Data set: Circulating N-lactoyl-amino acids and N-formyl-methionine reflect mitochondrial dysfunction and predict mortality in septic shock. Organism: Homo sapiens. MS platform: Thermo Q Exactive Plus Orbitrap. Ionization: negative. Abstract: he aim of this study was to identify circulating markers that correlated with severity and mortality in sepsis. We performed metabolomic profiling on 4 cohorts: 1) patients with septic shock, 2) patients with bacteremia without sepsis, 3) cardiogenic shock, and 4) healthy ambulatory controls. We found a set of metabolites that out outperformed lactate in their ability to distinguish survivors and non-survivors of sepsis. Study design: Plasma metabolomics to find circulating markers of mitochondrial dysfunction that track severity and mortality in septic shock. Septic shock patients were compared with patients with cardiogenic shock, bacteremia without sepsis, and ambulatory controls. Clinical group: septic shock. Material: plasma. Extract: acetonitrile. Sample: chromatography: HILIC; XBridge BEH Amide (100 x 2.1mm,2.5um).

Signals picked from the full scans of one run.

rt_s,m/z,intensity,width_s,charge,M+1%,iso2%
215,332.077,1.5e5,10,-,-,-
215,313.120,7.4e4,9,-,-,-
215,296.100,4.8e4,11,-,-,-
216,176.039,7.9e5,7,-,-,-
216,336.160,2.9e5,10,2,41,-
216,344.157,2.4e5,7,2,42,-
216,216.029,1.1e5,9,-,-,-
216,195.114,7.8e4,10,-,-,-
216,82.203,6.9e4,8,-,-,-
216,280.052,4.7e4,7,-,-,-
217,293.066,1.1e5,10,-,-,-
217,211.505,1.1e5,5,-,-,-
217,453.080,9.2e4,7,-,-,-
218,424.017,5.6e5,6,1,22,-
218,262.621,4.1e5,6,2,31,-
218,201.802,3.6e5,7,-,-,-
218,440.012,2.0e5,7,-,-,-
218,526.248,1.4e5,7,-,-,-
218,132.868,1.1e5,50,-,-,-
218,156.067,9.8e4,24,-,-,-
219,199.038,6.6e5,20,1,18,34
219,425.157,4.4e5,5,1,16,-
219,98.036,4.0e5,9,-,-,-
219,126.031,3.6e5,19,-,-,-
219,385.078,2.4e5,6,-,-,-
219,252.088,2.3e5,7,-,-,-
219,384.185,2.3e5,6,-,-,-
219,454.028,2.1e5,6,-,-,-
219,335.102,1.7e5,11,-,-,-
219,267.035,1.5e5,18,-,-,-
219,352.155,1.3e5,6,-,-,-
219,476.183,1.1e5,7,-,-,-
219,211.002,8.5e4,8,-,-,-
219,141.980,8.3e4,7,-,-,-
219,288.128,8.3e4,5,-,-,-
219,328.598,7.6e4,5,-,-,-
219,138.020,7.2e4,36,-,-,-
219,242.117,6.3e4,5,-,-,-
219,268.086,6.2e4,6,-,-,-
219,205.098,5.1e4,5,-,-,-
